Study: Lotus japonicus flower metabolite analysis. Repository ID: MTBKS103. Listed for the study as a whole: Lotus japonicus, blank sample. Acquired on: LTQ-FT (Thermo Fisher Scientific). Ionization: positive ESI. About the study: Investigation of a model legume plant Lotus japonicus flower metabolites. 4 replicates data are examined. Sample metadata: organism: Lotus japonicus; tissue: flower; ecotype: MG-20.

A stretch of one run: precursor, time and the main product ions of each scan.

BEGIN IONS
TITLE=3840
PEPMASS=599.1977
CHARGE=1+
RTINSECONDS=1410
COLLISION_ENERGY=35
431.182 2
461.123 21
479.078 9
485.138 5
515.116 5
527.151 12
539.350 4
545.178 13
563.072 100
564.116 3
581.030 74
582.139 3
END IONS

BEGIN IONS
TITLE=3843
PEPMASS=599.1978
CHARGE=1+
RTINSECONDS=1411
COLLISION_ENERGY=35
461.178 24
478.997 10
485.125 5
515.060 5
527.102 13
539.477 3
545.139 10
563.090 100
564.109 3
581.023 81
582.031 2
END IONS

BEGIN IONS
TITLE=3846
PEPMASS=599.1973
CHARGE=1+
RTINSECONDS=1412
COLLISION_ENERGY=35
431.100 2
461.098 23
479.084 13
485.146 6
515.069 5
527.092 12
539.448 2
545.131 11
563.102 100
564.236 3
581.037 79
581.982 2
END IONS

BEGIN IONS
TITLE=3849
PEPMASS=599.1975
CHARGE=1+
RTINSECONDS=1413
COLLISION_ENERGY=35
461.127 22
479.119 13
485.179 5
515.101 5
527.160 11
545.133 11
563.149 100
564.143 3
581.073 74
END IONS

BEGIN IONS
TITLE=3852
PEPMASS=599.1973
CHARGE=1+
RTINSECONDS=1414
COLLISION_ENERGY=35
461.059 21
479.073 9
485.225 6
515.000 5
527.182 11
545.118 12
563.127 100
564.229 4
581.031 72
582.036 2
END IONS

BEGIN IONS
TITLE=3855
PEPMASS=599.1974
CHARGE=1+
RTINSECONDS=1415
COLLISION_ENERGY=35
461.143 22
478.987 10
485.132 7
514.998 6
527.095 11
545.101 12
563.149 100
564.100 5
581.030 84
582.050 3
END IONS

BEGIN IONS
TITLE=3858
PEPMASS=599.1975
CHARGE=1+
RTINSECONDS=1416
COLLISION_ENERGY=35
461.098 24
479.051 9
485.117 7
515.111 6
527.085 12
545.133 12
563.181 100
564.113 4
581.068 75
582.216 3
END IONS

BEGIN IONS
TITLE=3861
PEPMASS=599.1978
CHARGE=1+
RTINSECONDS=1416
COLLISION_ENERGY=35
435.194 3
461.101 21
479.047 9
485.097 5
515.042 4
527.139 12
539.422 2
545.155 10
563.175 100
564.254 2
581.043 71
582.141 2
END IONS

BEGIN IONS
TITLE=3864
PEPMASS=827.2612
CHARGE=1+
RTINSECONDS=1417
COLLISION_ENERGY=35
287.134 100
433.078 93
594.930 2
681.094 3
END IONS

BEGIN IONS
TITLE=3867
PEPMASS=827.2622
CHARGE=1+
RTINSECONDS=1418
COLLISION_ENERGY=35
287.093 100
433.038 97
595.038 3
681.181 3
END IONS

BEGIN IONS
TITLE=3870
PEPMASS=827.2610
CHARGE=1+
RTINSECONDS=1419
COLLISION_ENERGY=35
287.153 100
433.086 96
595.061 2
681.175 3
END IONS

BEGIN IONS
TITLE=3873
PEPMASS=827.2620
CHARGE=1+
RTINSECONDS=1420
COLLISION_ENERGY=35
287.081 100
433.130 95
595.034 3
681.048 4
END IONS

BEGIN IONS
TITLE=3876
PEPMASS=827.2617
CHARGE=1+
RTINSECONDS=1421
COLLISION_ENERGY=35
287.113 100
433.047 92
681.123 3
END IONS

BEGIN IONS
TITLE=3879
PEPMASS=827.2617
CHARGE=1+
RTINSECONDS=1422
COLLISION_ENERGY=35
287.130 100
433.013 96
595.009 2
681.111 4
END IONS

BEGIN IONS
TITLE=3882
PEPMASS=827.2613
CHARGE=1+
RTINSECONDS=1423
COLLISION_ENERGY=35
287.123 100
432.977 91
594.787 3
681.019 4
END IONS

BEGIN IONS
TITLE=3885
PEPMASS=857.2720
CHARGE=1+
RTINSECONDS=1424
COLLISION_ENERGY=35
303.077 100
449.012 92
610.845 3
END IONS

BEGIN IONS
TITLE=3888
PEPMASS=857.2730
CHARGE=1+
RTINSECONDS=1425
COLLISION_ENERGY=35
303.081 96
448.994 100
711.135 3
END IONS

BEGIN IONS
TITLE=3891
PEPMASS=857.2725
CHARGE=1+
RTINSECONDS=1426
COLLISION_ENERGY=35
303.119 100
448.970 100
711.044 2
END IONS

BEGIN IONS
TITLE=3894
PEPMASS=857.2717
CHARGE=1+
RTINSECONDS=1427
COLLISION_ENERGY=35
303.086 100
449.043 91
711.030 4
END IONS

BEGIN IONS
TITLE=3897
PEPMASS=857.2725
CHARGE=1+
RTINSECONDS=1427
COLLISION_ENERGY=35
303.071 97
449.085 100
711.075 4
END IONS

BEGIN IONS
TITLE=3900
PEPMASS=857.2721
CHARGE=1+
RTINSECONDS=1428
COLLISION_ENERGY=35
303.091 100
449.030 95
711.258 3
END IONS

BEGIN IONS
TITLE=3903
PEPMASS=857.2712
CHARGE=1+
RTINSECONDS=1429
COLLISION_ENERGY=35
303.105 100
448.997 97
711.084 4
END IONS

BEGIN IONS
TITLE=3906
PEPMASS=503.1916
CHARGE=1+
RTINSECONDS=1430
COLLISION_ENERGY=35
161.076 7
175.117 6
187.166 3
217.154 2
279.128 3
291.191 9
311.154 53
312.180 2
323.142 100
324.217 3
341.038 27
485.236 4
END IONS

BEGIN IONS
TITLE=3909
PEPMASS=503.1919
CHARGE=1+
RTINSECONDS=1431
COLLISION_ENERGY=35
161.029 7
175.074 6
178.996 2
186.996 3
217.109 3
279.159 3
291.181 8
311.105 58
323.112 100
324.294 2
341.010 31
485.025 4
END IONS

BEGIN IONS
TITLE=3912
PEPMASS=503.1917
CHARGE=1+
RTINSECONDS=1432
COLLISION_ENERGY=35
161.012 7
175.133 7
179.141 3
187.113 2
217.162 3
279.164 3
291.164 9
311.120 60
323.093 100
324.140 4
341.009 29
485.101 4
END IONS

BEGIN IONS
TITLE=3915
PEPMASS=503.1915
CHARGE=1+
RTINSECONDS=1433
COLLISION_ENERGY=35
161.069 8
175.001 5
179.124 3
187.112 3
217.073 4
279.214 3
291.231 9
311.165 56
323.166 100
324.219 4
341.012 26
485.009 4
END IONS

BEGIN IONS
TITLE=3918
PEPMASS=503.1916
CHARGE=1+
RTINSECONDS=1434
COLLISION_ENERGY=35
161.048 8
175.047 5
187.215 4
217.099 4
279.160 3
291.173 7
311.156 50
323.140 100
324.097 2
341.008 29
485.089 5
END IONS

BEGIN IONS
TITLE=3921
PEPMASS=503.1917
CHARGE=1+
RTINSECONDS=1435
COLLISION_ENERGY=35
161.077 9
175.126 6
179.087 2
187.071 2
217.105 4
279.210 3
291.217 10
311.105 53
323.164 100
324.167 2
341.098 28
485.238 3
END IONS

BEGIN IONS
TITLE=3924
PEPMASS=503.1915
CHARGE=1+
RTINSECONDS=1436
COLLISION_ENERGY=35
161.095 7
175.168 5
179.044 3
187.018 3
217.190 4
279.252 2
291.225 8
295.147 2
311.079 53
323.153 100
324.218 2
341.037 27
485.176 5
END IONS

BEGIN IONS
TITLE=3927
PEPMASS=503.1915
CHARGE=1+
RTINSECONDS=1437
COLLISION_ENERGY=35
161.120 7
175.126 5
179.143 2
187.145 3
217.032 3
279.249 3
291.250 8
311.151 52
323.157 100
341.032 28
485.183 5
END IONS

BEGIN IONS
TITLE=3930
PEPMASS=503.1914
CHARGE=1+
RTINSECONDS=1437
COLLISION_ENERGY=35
161.158 8
175.133 6
179.032 2
187.136 3
217.185 3
279.099 3
291.264 8
311.247 54
323.151 100
324.147 3
341.067 27
485.103 5
END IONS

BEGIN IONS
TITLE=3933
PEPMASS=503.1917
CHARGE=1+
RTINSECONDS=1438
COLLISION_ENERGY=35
161.142 9
175.092 6
179.193 2
186.966 2
217.035 3
279.206 3
291.159 7
311.089 53
323.143 100
324.113 5
340.991 29
485.139 4
END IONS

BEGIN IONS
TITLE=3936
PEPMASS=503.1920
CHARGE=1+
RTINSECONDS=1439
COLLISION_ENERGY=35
161.006 8
175.163 6
179.110 3
187.113 4
217.137 3
279.186 3
291.126 7
311.116 54
323.097 100
324.188 2
340.995 31
485.028 6
END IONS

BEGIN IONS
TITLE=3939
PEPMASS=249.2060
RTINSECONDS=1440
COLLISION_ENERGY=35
101.016 5
115.007 32
117.033 11
173.025 100
173.992 5
175.038 8
230.143 4
230.985 5
END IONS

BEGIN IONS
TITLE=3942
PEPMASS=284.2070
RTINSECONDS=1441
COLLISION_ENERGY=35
133.127 3
177.111 2
239.159 100
240.256 7
END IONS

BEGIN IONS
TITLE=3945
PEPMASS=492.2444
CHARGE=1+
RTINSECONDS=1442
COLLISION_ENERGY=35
173.135 17
191.083 48
209.024 86
227.083 32
231.003 4
248.987 4
335.092 2
353.223 7
395.172 5
403.235 3
421.186 15
438.483 9
439.112 48
446.394 3
457.035 100
474.291 15
475.104 9
END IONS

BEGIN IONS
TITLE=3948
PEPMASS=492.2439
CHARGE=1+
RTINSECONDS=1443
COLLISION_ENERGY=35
173.108 18
175.192 4
191.085 51
209.056 85
227.123 37
231.136 5
299.306 2
353.196 4
395.185 3
403.087 5
421.091 19
439.035 60
440.067 3
456.942 100
458.165 2
473.034 2
474.185 17
475.158 11
END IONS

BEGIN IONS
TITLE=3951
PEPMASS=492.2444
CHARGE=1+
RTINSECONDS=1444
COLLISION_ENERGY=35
173.157 22
191.109 49
209.102 100
226.946 36
231.144 4
249.123 3
275.164 2
299.133 2
317.160 2
353.312 6
395.208 6
402.746 3
421.172 14
439.062 63
456.488 16
457.118 84
474.478 19
475.198 8
END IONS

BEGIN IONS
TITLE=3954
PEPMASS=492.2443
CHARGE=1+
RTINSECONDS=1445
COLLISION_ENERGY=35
173.118 23
175.188 4
191.143 53
209.139 91
227.139 35
230.974 4
248.960 2
335.212 2
353.202 8
395.199 4
403.103 4
421.042 14
437.759 2
439.032 57
457.026 100
474.317 14
475.267 16
END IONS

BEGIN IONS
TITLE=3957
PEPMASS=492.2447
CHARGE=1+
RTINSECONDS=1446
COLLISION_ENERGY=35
173.143 19
175.176 3
191.094 52
209.094 97
227.034 36
231.052 5
249.163 3
353.191 5
395.237 4
403.093 4
413.150 3
421.148 15
438.435 8
439.151 46
446.450 3
447.234 2
456.998 100
474.268 14
475.051 19
END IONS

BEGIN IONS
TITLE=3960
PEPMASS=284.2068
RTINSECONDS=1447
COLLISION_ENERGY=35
133.136 3
239.157 100
240.114 8
END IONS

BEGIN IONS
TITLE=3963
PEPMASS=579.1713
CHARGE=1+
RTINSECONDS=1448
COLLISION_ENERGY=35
287.176 8
433.024 100
434.049 4
END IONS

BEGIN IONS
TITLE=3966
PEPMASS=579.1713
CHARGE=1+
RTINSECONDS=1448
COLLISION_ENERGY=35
287.098 8
433.034 100
434.172 3
END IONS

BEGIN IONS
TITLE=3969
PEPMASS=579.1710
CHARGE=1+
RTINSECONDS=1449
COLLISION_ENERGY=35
287.195 8
433.040 100
434.169 2
END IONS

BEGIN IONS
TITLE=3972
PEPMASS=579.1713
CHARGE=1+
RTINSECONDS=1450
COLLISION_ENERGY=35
287.055 8
433.028 100
434.219 3
END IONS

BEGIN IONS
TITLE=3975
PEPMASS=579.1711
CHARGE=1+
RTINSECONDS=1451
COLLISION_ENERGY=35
287.116 8
433.090 100
434.126 3
END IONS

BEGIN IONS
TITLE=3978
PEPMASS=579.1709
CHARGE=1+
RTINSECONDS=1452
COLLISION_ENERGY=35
287.040 7
433.060 100
434.078 3
END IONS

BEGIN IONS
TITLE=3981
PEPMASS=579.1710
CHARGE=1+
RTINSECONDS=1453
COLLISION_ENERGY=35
287.104 7
432.987 100
434.075 4
END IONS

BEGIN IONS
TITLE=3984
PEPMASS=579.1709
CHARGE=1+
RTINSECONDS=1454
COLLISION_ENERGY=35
287.139 8
433.048 100
434.179 3
END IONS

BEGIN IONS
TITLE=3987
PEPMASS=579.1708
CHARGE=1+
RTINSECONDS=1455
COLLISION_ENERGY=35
287.150 8
433.055 100
434.064 3
END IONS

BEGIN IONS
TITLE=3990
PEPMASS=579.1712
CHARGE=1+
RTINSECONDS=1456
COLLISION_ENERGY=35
287.217 9
433.012 100
434.023 5
END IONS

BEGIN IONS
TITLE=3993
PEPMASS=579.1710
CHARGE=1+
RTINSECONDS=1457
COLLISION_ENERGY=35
287.111 8
433.047 100
434.040 3
END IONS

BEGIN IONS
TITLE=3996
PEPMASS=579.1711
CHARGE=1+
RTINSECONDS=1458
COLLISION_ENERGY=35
287.216 9
433.072 100
434.037 3
END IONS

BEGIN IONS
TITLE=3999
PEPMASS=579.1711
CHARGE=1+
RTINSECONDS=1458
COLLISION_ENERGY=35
287.045 8
433.079 100
434.015 5
END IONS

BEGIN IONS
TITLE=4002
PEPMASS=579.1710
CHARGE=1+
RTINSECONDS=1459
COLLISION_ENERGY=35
287.109 8
433.022 100
434.064 3
END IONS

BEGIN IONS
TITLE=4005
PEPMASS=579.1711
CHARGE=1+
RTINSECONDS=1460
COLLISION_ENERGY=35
287.210 8
432.969 100
434.110 4
END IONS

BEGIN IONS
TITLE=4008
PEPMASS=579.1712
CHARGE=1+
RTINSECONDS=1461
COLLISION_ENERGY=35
287.150 8
433.007 100
433.989 5
END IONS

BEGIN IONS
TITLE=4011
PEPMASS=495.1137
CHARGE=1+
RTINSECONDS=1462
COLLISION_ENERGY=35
333.070 100
334.190 4
END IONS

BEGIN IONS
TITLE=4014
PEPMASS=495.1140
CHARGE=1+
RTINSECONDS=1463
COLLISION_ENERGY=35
333.124 100
334.045 6
END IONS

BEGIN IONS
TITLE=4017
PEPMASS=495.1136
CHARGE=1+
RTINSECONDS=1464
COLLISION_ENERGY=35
333.070 100
334.174 9
END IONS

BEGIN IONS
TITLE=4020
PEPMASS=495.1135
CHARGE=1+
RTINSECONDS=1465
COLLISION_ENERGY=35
333.108 100
334.100 8
END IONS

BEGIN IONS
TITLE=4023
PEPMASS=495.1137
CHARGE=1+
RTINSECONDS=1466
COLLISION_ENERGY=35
333.105 100
334.107 6
END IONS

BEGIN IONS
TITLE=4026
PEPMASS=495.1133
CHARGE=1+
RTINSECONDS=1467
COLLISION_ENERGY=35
333.062 100
334.169 5
END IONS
